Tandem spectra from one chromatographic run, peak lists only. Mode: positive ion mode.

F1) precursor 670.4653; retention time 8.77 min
  Ion m/z     Abund
 175.1329         2
 233.1806         2
 280.2607         4
 298.2766         3
 389.2557         2
 650.6188         6
 667.5151         7
 668.4769         2
 668.5284         2
 670.4653       100

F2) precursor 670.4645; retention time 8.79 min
  Ion m/z     Abund
 115.0792         1
 117.0917         4
 175.1335         2
 233.1755         1
 280.2636         2
 311.2885         1
 313.1971         1
 331.2106         1
 337.1067         2
 365.1358         1
 371.2449         1
 389.2539         3
 447.2974         2
 505.3419         2
 563.3840         3
 621.4307         1
 650.6332         1
 667.3845         1
 667.4759         2
 667.5207         2
 668.5209         2
 668.6290         1
 670.4653       100

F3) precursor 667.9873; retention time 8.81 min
  Ion m/z     Abund
 117.0924        62
 157.1067        56
 157.1279        36
 175.1347        77
 262.2570        37
 280.2671        50
 298.2720        47
 325.2004        48
 331.2150        59
 337.1084        53
 351.1212        50
 389.2531        92
 447.3021        86
 505.3366        72
 563.3801        53
 621.4278        38
 631.1793        36
 665.4548       100
 666.4477        50

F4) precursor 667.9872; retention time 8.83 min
  Ion m/z     Abund
 117.0930       100
 157.1036        40
 175.1357        78
 186.1258        53
 262.2560        45
 280.2611        37
 331.2166        22
 337.1053        45
 365.1361        39
 371.2463        25
 389.2478        48
 447.3001        71
 505.3400        62
 506.3376        30
 563.3809        35
 621.4194        48
 650.6138        34
 665.4867        35

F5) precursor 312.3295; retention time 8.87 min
  Ion m/z     Abund
  88.0767        13
 105.0360        12
 149.0622        54
 310.3106         4
 312.3292       100

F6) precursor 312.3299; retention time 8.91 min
  Ion m/z     Abund
  88.0764        23
 105.0356        63
 135.0845         5
 139.9891         5
 149.0612       100
 150.0672         5
 310.3137         5
 312.3289        99

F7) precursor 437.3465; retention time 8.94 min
  Ion m/z     Abund
  95.0878         5
 133.1035         6
 135.1198         8
 137.1300         3
 147.1165         3
 149.0994         9
 149.1371         3
 173.1321         4
 177.1660         6
 187.1508         4
 189.1641         7
 191.1793         7
 217.1603         4
 231.1776         5
 233.1916         9
 235.1713         8
 273.2274         4
 287.2424         9
 301.2518         3
 419.3372         4
 423.3684         6
 435.2750         5
 437.3453       100

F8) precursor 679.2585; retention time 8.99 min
  Ion m/z     Abund
 117.0929         3
 337.1078        53
 338.1123        12
 365.1391       100
 366.1427        27

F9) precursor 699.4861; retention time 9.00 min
  Ion m/z     Abund
 184.0751       100
 699.4853        32

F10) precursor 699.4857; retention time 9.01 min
  Ion m/z     Abund
 184.0748       100
 699.4855        41

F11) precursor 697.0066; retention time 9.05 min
  Ion m/z     Abund
 115.0791        19
 117.0923       100
 133.0901        18
 157.1067        26
 157.1227        27
 175.1355        23
 184.0752        57
 233.1774        43
 244.1704        18
 264.2783        18
 313.2013        29
 331.2111        20
 337.1112        50
 389.2555        53
 445.2822        18
 447.3014        66
 505.3494        36
 506.3475        20
 563.3883        66
 564.3812        22
 621.4196        27
 693.4663        39
 694.4659        65
 695.4678        17

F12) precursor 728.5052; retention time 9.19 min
  Ion m/z     Abund
 115.0754         2
 117.0927         3
 146.9821         2
 157.1047         3
 175.1344         3
 184.0746        27
 185.0786         2
 233.1800         2
 313.2016         1
 331.2188         1
 337.1065         3
 389.2558         4
 447.2942         7
 503.3239         1
 505.3402         2
 542.5009         6
 543.4918         2
 563.3786         3
 621.4203         4
 666.4874         3
 667.4846         3
 679.4630         3
 724.9764         3
 725.5053        39
 725.6533         1
 725.7472         2
 725.8387        37
 725.9969         2
 726.1779        29
 726.3145         1
 726.3945         1
 726.5103        19
 726.8478         4
 728.5062       100

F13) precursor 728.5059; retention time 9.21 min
  Ion m/z     Abund
  99.0828         1
 115.0766         1
 117.0919         3
 157.1062         1
 175.1337         3
 184.0747        12
 186.1281         1
 233.1762         2
 255.1530         1
 313.2020         2
 331.2090         1
 337.1081         2
 389.2562         4
 447.2990         4
 505.3406         5
 542.4930         2
 543.4968         2
 563.3817         4
 564.3793         1
 621.4269         2
 666.4914         3
 667.4848         1
 679.4687         4
 724.9822         1
 725.5039        26
 725.8400        29
 726.0851         1
 726.1732        26
 726.5107         9
 726.8364         3
 728.5068       100

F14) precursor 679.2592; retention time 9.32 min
  Ion m/z     Abund
 282.2802         4
 337.1069        43
 338.1085         9
 365.1387       100
 366.1416        21

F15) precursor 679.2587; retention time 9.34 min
  Ion m/z     Abund
 337.1068        46
 338.1092         8
 365.1387       100
 366.1425        23

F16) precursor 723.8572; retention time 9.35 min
  Ion m/z     Abund
  99.0838        39
 115.0779        26
 117.0908        55
 157.1223        27
 184.0746       100
 186.1229        50
 233.1748        28
 244.1680        20
 337.1124        23
 342.2206        19
 380.2433        33
 380.7491        21
 389.2523        39
 409.2689        50
 409.7756        21
 438.2933        70
 438.8069        25
 447.2935        48
 467.3102        51
 467.8067        20
 496.3382        43
 505.3387        81
 525.3550        31
 542.5002        34
 553.3693        23
 554.3770        35
 563.3901        41
 621.4184        32
 622.4266        26
 666.4871        18
 679.4712        38

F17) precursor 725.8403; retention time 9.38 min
  Ion m/z     Abund
  87.0448         2
 117.0918         7
 157.1066         4
 175.1316         4
 184.0735         8
 186.1261         3
 331.2105         3
 351.2286         4
 380.2515         4
 380.7487         2
 389.2509         4
 400.2615         3
 409.2712         7
 409.7748         4
 438.2933        10
 438.7985         5
 447.2971         6
 467.3095         6
 467.8166         5
 496.3351         5
 496.8351         4
 505.3368         4
 506.3480         3
 525.3565         3
 525.8541         4
 542.4994         3
 544.5099         3
 554.3786         5
 563.3834         5
 583.3954         2
 621.4179         4
 666.4868         5
 667.3555         3
 679.4693         6
 723.3964        11
 725.8392       100

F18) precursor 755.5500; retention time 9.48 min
  Ion m/z     Abund
  99.0813        19
 115.0776        36
 117.0934        52
 131.0684        22
 157.1063        16
 157.1220        21
 175.1329        51
 184.0753       100
 186.1272        44
 215.1473        22
 233.1780        26
 255.1609        18
 331.2104        25
 337.1107        25
 341.3062        26
 365.1375        17
 389.2547        48
 390.2624        14
 397.3254        17
 445.2813        21
 447.2959        68
 448.2971        19
 471.3725        15
 505.3420        75
 506.3369        18
 561.3693        22
 563.3817        40
 619.4119        16
 621.4234        43
 622.4218        21
 679.4621        43
 737.5076        34
 738.5004        14

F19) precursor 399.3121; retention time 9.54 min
  Ion m/z     Abund
 115.9655        11
 117.9607         7
 184.0748        19
 396.4573         6
 399.3110       100

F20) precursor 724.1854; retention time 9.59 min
  Ion m/z     Abund
 117.0919        74
 157.1056        32
 157.1244        42
 166.1308        30
 175.1336        64
 184.0731        34
 186.1287        24
 215.1438        42
 233.1768        69
 313.2034        38
 371.2427        24
 380.2490        47
 409.2704        34
 438.2851       100
 438.8004        41
 447.2903        66
 448.2990        27
 467.3167        77
 467.8068        44
 496.3276        31
 496.8373        29
 505.3312        90
 525.3583        50
 525.8574        58
 542.4910        26
 554.3827        37
 554.8707        28
 563.3827        33
 583.3999        29
 621.4152        51
 622.4448        30
 668.4933        26
 670.4673        28
 679.4612        68
 699.5020        25
 722.5704        37

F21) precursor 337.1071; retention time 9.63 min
  Ion m/z     Abund
 335.1813         6
 337.1060       100

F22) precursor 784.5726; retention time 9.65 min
  Ion m/z     Abund
  81.0320        18
  99.0809        46
 108.0881        23
 115.0755        43
 117.0930       100
 157.1209        45
 175.1352        96
 184.0729        52
 186.1255        36
 215.1478        37
 233.1760        60
 291.2200        20
 313.2006        30
 331.2112        26
 337.1075        27
 371.2397        19
 389.2529        93
 390.2502        24
 429.2831        22
 445.2800        16
 447.2398        13
 447.2966        97
 487.3269        16
 505.3410        67
 506.3413        29
 563.3821        63
 564.3831        37
 621.4251        70
 622.4231        25
 679.4676        72
 680.4612        23
 725.8339        18
 726.1694        12
 737.5104        49
 738.5131        20
 739.5161        14

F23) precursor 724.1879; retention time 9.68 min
  Ion m/z     Abund
  79.0665        31
 117.0924       100
 125.0863        26
 175.1355        48
 184.0772        47
 186.1267        32
 215.1438        33
 233.1761        57
 331.2124        35
 371.2519        35
 380.2526        57
 380.7518        37
 389.2523        43
 409.2675        94
 438.2925        47
 438.7905        52
 447.2974        32
 448.2986        26
 467.3121        66
 467.8152        40
 468.3118        29
 496.3273        59
 505.3396        94
 525.3641        54
 554.3751        27
 563.3893        37
 612.9193        26
 621.4217        45
 679.4568        40
 721.5398        33
 721.6094        31
 722.6009        27

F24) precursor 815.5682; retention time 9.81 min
  Ion m/z     Abund
  87.0476         1
  99.0829         3
 101.0985         1
 115.0761         1
 117.0918         4
 157.1052         2
 157.1241         2
 158.1251         1
 175.1315         3
 186.1262         3
 215.1460         1
 215.1669         1
 233.1755         2
 244.1649         1
 273.1855         1
 291.2178         1
 313.1998         2
 331.2120         2
 337.1041         2
 389.2539         4
 447.2939         5
 448.3049         2
 503.3157         1
 505.3419         3
 506.3429         1
 563.3757         4
 564.3861         2
 621.4221         4
 622.4339         1
 679.4666         3
 680.4777         1
 737.5077         2
 738.5120         1
 795.5455         2
 796.5601         1
 815.5693       100

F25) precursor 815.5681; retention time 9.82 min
  Ion m/z     Abund
  99.0808         1
 115.0780         1
 117.0906         3
 157.1051         2
 157.1225         3
 175.1320         2
 186.1241         4
 197.1142         1
 206.1427         1
 215.1475         2
 233.1761         2
 244.1677         1
 313.2037         2
 331.2124         1
 337.1070         1
 371.2422         1
 389.2516         5
 390.2550         1
 447.2966         4
 448.2997         2
 503.3184         1
 505.3396         6
 506.3413         2
 561.3605         1
 563.3817         7
 564.3876         1
 619.4097         1
 621.4254         4
 622.4163         1
 679.4639         4
 680.4671         1
 737.4996         3
 738.5137         1
 795.5495         3
 796.5563         1
 815.5688       100

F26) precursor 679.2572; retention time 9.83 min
  Ion m/z     Abund
 337.1072        54
 338.1095         9
 365.1385       100
 366.1424        24
 367.1432         5

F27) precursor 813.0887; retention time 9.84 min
  Ion m/z     Abund
  99.0813        30
 108.0872        13
 115.0761        25
 117.0929        50
 157.1047        38
 157.1208        38
 173.1172        14
 175.1334        66
 184.0736        13
 186.1246        53
 215.1452        30
 233.1771        51
 291.2202        13
 302.2115        17
 313.1971        19
 331.2110        40
 337.1089        21
 387.2438        13
 389.2527        66
 429.2843        28
 445.2773        13
 447.2997        73
 448.2950        36
 503.3197        15
 505.3370       100
 506.3427        31
 561.3647        14
 563.3827        76
 564.3887        30
 621.4224        53
 622.4246        31
 679.4624        58
 680.4709        26
 737.5147        39
 795.5475        43
 796.5508        14

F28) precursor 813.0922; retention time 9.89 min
  Ion m/z     Abund
  81.0733        16
  99.0831        19
 117.0915        78
 157.1052        33
 175.1328        68
 176.1366        16
 186.1255        68
 215.1475        33
 233.1774        31
 291.2170        23
 302.2133        17
 313.2035        37
 331.2057        31
 337.1069        27
 371.2424        16
 387.2385        18
 389.2483        71
 447.2969        75
 448.2891        22
 487.3254        21
 503.3322        16
 505.3355        97
 561.3643        20
 563.3779       100
 564.3750        17
 621.4202        93
 622.4209        26
 679.4619        58
 680.4692        30
 735.4962        17
 737.4915        28
 795.5453        40
 796.5381        38

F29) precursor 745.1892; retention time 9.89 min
  Ion m/z     Abund
  81.0343         3
  87.0464         3
 117.0909         6
 157.1221         3
 175.1355         3
 233.1743         5
 380.2494         3
 389.2578         3
 409.2689         5
 409.7682         3
 438.2868         4
 438.7982         6
 447.2965         6
 467.3160         9
 467.8170         5
 496.3319         9
 505.3324         5
 525.3501         5
 554.3749         5
 554.8778         4
 563.3789         6
 583.4027         4
 621.4252         6
 679.4605         6
 737.5115         8
 745.1876       100

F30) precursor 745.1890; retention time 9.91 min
  Ion m/z     Abund
 117.0921         5
 157.1225         3
 186.1282         6
 197.1167         3
 233.1726         3
 244.1655         3
 313.2009         3
 331.2119         4
 351.2281         3
 380.2509         5
 389.2528         9
 400.2680         3
 409.2744         6
 429.2870         3
 438.2890         9
 438.7917         7
 447.2977         6
 467.3169         7
 467.8171         4
 496.3391        10
 496.8279         3
 505.3401         6
 506.3399         3
 525.3643         3
 525.8539         4
 554.3810         3
 563.3790         6
 583.4032         3
 621.4231         6
 670.4642         3
 679.4642         6
 680.4563         5
 699.4786         4
 737.5049         8
 738.5145         4
 745.1840       100

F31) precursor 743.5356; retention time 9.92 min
  Ion m/z     Abund
 117.0919        76
 175.1331        50
 186.1268        38
 233.1755        51
 244.1680        47
 371.2473        31
 380.2474        46
 380.7528        51
 389.2570        51
 409.2727        73
 409.7620        41
 410.2778        32
 429.2755        31
 438.2922        72
 438.7932        60
 447.2969        38
 448.2997        36
 467.3073        92
 467.8144        39
 468.3143        30
 496.3416        82
 497.3374        45
 505.3363       100
 506.3346        38
 525.3532        64
 525.8566        48
 554.8766        55
 563.3784        79
 612.4139        46
 621.4180        49
 679.4697        52
 680.4675        40
 737.5049        62
 738.5129        42
 741.4853        32
 741.5941        32

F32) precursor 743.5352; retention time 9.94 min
  Ion m/z     Abund
 117.0933        89
 157.1022        32
 175.1333       100
 186.1253        28
 236.2383        24
 247.8291        27
 261.1351        26
 264.2702        28
 331.2072        26
 342.2247        24
 351.2260        24
 371.2429        20
 380.2499        42
 380.7366        20
 389.2534        40
 409.2716        77
 409.7646        23
 438.2953        58
 438.7957        46
 447.2988        60
 467.3117        96
 467.8158        60
 468.3149        21
 496.3320        47
 496.8312        44
 497.3356        23
 505.3401        39
 525.3547        64
 554.3788        43
 563.3843        56
 621.4249        44
 622.4249        32
 679.4657        72
 680.4672        38
 737.5092        58
 738.5125        32

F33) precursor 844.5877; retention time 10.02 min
  Ion m/z     Abund
  81.0285         1
  99.0825         3
 115.0755         2
 117.0918         6
 157.1035         1
 157.1227         2
 175.1351         4
 186.1242         5
 215.1478         2
 233.1793         3
 244.1691         2
 331.2098         2
 337.1055         2
 389.2550         4
 429.2820         2
 447.2984         6
 505.3385         5
 561.3591         2
 563.3824         5
 564.3876         2
 621.4252         6
 622.4393         2
 679.4661         5
 680.4678         2
 735.4982         1
 737.5068         5
 738.5291         1
 795.5490         2
 796.5696         2
 844.5916       100

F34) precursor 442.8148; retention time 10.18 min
  Ion m/z     Abund
 264.2721        62
 389.1476        63
 389.1804       100

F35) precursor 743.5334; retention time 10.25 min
  Ion m/z     Abund
  99.0830        44
 108.0879        22
 115.0782        29
 117.0937        67
 157.1064        36
 157.1243        30
 175.1348        81
 186.1253        40
 233.1762        43
 313.2031        43
 351.2273        20
 351.7345        21
 380.2465        51
 380.7515        26
 389.2519        51
 409.2673       100
 409.7750        20
 438.2906        93
 447.2936        62
 467.3086        64
 467.8142        37
 496.3353        80
 496.8275        22
 505.3405        46
 525.3539        47
 525.8544        29
 554.3843        27
 563.3776        42
 583.3998        20
 583.9048        21
 612.4127        29
 621.4227        35
 622.4285        29
 679.4638        62
 737.5034        60
 738.5074        40

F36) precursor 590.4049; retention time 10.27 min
  Ion m/z     Abund
  97.1037         3
 117.0907         5
 174.0723         8
 203.0943         5
 236.2390         7
 247.0478         3
 249.0665         4
 264.2695        24
 282.2775         3
 365.1468         3
 389.2553         4
 438.2882         4
 447.2946         6
 505.3319         7
 563.3825         5
 564.3745         3
 590.4056       100

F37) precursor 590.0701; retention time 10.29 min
  Ion m/z     Abund
 155.0790         4
 174.0729         6
 175.1324         5
 203.0953         9
 232.1147         7
 236.2399         5
 247.0470         4
 249.0655         3
 261.1333         4
 262.1355         4
 264.2736        10
 365.1488         5
 380.2396         4
 389.2565        10
 425.1888         5
 447.2960         8
 505.3300         3
 563.3882         5
 588.3733         4
 590.0684       100

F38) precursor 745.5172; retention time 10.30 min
  Ion m/z     Abund
  87.0468         4
 115.0762         4
 117.0921        12
 157.1086         5
 174.0711         4
 175.1341         9
 186.1240         5
 233.1758         6
 244.1700         4
 351.2249         4
 371.2450         4
 380.2494         8
 380.7513         4
 389.2548         6
 390.2624         4
 409.2686         9
 409.7764         4
 438.2942         8
 447.2958        11
 467.3133        10
 467.8078         4
 496.3336        12
 496.8311         4
 505.3366         5
 525.3538        10
 525.8554         5
 554.3698         7
 554.8740         4
 563.3837         5
 564.3857         4
 583.3973         5
 621.4258         7
 679.4642         6
 737.5123         9
 738.5106         6
 745.5195       100

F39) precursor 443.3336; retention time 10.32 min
  Ion m/z     Abund
 117.9602         5
 179.0726         5
 259.0348         5
 333.1174         5
 389.1711        13
 441.3622         5
 443.3371       100

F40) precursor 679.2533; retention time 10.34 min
  Ion m/z     Abund
 280.2653         3
 337.1062        44
 338.1096        11
 365.0793         3
 365.1382       100
 366.1422        23
 367.1444         5
 664.6252         4

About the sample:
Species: Homo sapiens
MS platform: maXis
Preparation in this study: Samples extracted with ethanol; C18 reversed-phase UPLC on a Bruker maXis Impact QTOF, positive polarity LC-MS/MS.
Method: C18 RP-UPLC maXis Impact positive mode
Material: feces
Clinical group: healthy late preterm infant
